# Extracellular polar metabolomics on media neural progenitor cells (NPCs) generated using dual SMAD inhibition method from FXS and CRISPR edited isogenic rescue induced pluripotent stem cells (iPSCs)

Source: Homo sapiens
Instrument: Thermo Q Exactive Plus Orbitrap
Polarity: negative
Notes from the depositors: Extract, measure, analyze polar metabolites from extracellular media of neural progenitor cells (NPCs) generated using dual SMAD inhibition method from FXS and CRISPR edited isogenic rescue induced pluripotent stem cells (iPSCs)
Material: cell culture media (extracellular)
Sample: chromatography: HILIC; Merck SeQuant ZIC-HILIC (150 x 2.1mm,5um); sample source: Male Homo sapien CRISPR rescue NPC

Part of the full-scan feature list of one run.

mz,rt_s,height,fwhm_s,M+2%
208.061,410,7.2e4,13,-
281.116,410,7.1e4,6,-
278.116,410,7.0e4,10,-
242.068,410,7.0e4,10,-
218.068,410,7.0e4,6,-
254.104,410,6.3e4,21,-
227.093,410,6.3e4,74,-
257.079,410,6.2e4,4,-
105.018,412,3.1e5,29,-
94.992,412,1.9e5,29,-
134.060,412,1.4e5,20,-
237.124,412,7.3e5,63,-
311.169,412,6.8e5,76,-
123.044,413,1.8e5,108,-
78.965,415,3.6e5,100,-
297.153,415,2.9e5,75,-
203.013,415,1.1e5,41,-
107.049,415,1.0e5,21,-
242.041,415,8.7e4,21,-
138.055,415,8.2e4,31,-
156.066,415,6.9e4,17,-
266.151,415,6.6e4,13,-
121.028,416,2.8e5,66,-
253.086,416,1.5e5,15,-
136.039,416,8.6e4,37,-
170.081,416,8.0e4,24,-
168.066,416,7.6e4,14,-
143.070,416,7.4e4,13,-
236.105,416,6.4e4,80,-
120.065,417,6.5e5,91,-
96.984,417,2.6e5,93,-
74.992,417,2.3e5,50,-
110.975,417,2.2e5,79,-
136.990,417,9.4e4,14,-
100.984,417,9.1e4,29,-
111.044,417,6.9e4,7,-
167.012,417,6.6e4,10,-
372.865,417,6.5e4,24,-
443.099,418,7.6e4,13,-
120.995,419,2.4e5,66,-
312.899,419,1.4e5,24,-
180.033,419,1.3e5,46,-
99.044,419,1.1e5,33,-
157.086,419,9.1e4,24,-
171.077,419,7.4e4,10,-
294.179,419,7.2e4,76,-
134.041,419,6.5e4,10,-
123.978,419,6.4e4,6,-
168.049,419,6.4e4,27,-
133.051,420,6.0e5,6,-
156.943,420,4.8e5,24,-
137.939,420,1.8e5,30,-
177.041,420,9.2e4,17,-
187.073,420,7.0e4,9,-
130.035,420,6.2e4,14,-
80.964,422,6.6e5,26,-
370.869,422,2.5e5,30,-
158.035,422,1.1e5,20,-
187.097,422,7.4e4,13,-
195.905,422,6.3e4,17,-
93.045,422,6.1e4,10,-
155.946,423,6.8e5,67,-
233.924,423,5.3e5,64,-
234.921,423,3.8e5,61,-
137.986,423,2.9e5,17,-
294.888,423,1.8e5,20,-
72.992,423,1.5e5,97,-
369.153,423,1.1e5,13,-
175.953,423,7.9e4,17,-
141.066,423,7.4e4,10,-
293.891,425,3.0e5,22,8
103.002,425,1.2e5,30,-
126.019,425,8.6e4,20,-
90.970,426,3.0e5,93,-
74.992,426,2.6e5,16,-
311.902,426,1.9e5,25,-
148.990,426,1.3e5,9,-
134.972,426,1.0e5,20,-
212.937,426,7.3e4,6,-
132.037,426,5.8e4,6,-
417.155,426,5.8e4,13,-
141.018,427,4.3e5,41,-
71.012,427,4.0e5,114,-
194.939,427,3.0e5,21,-
183.067,427,2.3e5,10,-
174.066,427,2.1e5,14,-
200.093,427,1.8e5,14,-
211.073,427,1.7e5,10,-
169.051,427,1.6e5,10,-
158.071,427,1.6e5,14,-
182.046,427,1.5e5,11,-
142.040,427,1.4e5,7,-
155.035,427,1.4e5,9,-
170.046,427,1.3e5,13,-
188.093,427,1.3e5,19,-
176.082,427,1.2e5,14,-
149.035,427,1.2e5,11,-
215.056,427,1.1e5,23,-
172.051,427,1.0e5,6,-
266.116,427,9.6e4,6,-
215.093,427,9.3e4,17,-
190.062,427,9.2e4,9,-
222.098,427,9.0e4,7,-
218.104,427,8.9e4,6,-
143.070,427,7.8e4,17,-
162.041,427,6.9e4,14,-
231.088,427,6.8e4,6,-
197.057,427,5.8e4,9,-
133.051,429,6.3e5,13,-
200.056,429,3.6e5,11,-
161.082,429,1.8e5,26,-
212.074,429,1.4e5,98,-
204.088,429,1.2e5,19,-
272.078,429,6.2e4,11,-
361.007,429,5.9e4,11,-
136.050,430,6.6e5,17,-
108.019,430,4.5e5,6,-
149.046,430,3.6e5,14,-
94.003,430,1.9e5,4,-
152.045,430,1.8e5,14,-
165.018,430,1.7e5,59,-
134.071,430,1.6e5,14,-
140.045,430,1.3e5,13,-
146.054,430,1.2e5,13,-
180.033,430,8.7e4,16,-
150.041,430,7.2e4,10,-
220.083,430,7.0e4,5,-
171.077,430,6.5e4,10,-
180.077,430,6.5e4,6,-
197.092,430,6.5e4,29,-
137.071,430,6.3e4,13,-
158.126,430,6.3e4,9,-
94.975,430,6.1e4,6,-
167.034,430,5.9e4,10,-
117.055,430,5.9e4,23,-
164.038,432,2.8e5,10,-
212.057,432,8.5e4,17,-
165.040,432,7.6e4,17,-
100.003,432,6.1e4,9,-
154.086,433,7.2e4,27,-
167.020,433,7.0e4,11,-
260.980,435,3.9e5,11,-
258.982,436,3.2e5,11,-
410.837,436,2.1e5,10,18
297.823,436,1.0e5,5,-
299.820,436,7.6e4,6,-
255.822,437,4.1e5,5,-
257.819,437,4.1e5,5,-
142.916,437,3.7e5,13,-
178.814,437,2.4e5,11,-
176.816,437,1.5e5,13,-
334.856,437,9.9e4,12,-
180.812,437,9.9e4,11,-
245.114,437,9.0e4,16,-
164.835,437,7.8e4,6,-
408.839,438,1.7e5,10,-
259.816,438,1.3e5,5,-
140.918,439,3.6e5,11,-
256.879,439,1.7e5,13,-
136.039,439,6.6e4,11,-
133.051,440,5.4e5,10,-
255.882,440,2.5e5,13,-
167.834,440,1.9e5,26,-
253.737,440,1.2e5,7,-
76.990,440,6.3e4,9,-
253.884,442,2.6e5,11,-
253.086,442,1.9e5,10,-
231.904,442,7.7e4,9,-
417.180,442,6.6e4,14,32
182.046,442,6.6e4,7,-
297.687,442,6.2e4,6,-
255.735,442,7.6e4,7,-
180.826,443,7.1e5,13,-
155.910,443,4.8e5,10,-
157.907,443,3.6e5,10,-
293.176,443,3.3e5,11,-
208.789,443,2.7e5,9,-
169.833,443,2.4e5,17,-
136.890,443,2.3e5,27,-
212.928,443,2.3e5,21,-
206.792,443,2.0e5,9,-
328.169,443,1.6e5,9,33
209.787,443,1.4e5,11,-
207.789,443,1.4e5,6,-
168.066,443,1.1e5,10,-
170.023,443,1.1e5,10,-
171.831,443,1.1e5,14,-
258.837,443,8.3e4,7,-
211.784,443,7.7e4,7,-
358.856,443,7.3e4,7,-
257.939,443,7.1e4,17,-
256.836,443,6.9e4,7,-
228.064,443,6.4e4,4,-
356.858,443,6.1e4,9,-
134.893,445,7.0e5,29,-
184.822,445,6.4e5,11,-
176.836,445,3.3e5,11,-
230.904,445,3.2e5,9,-
168.831,445,2.2e5,20,-
232.901,445,1.9e5,7,-
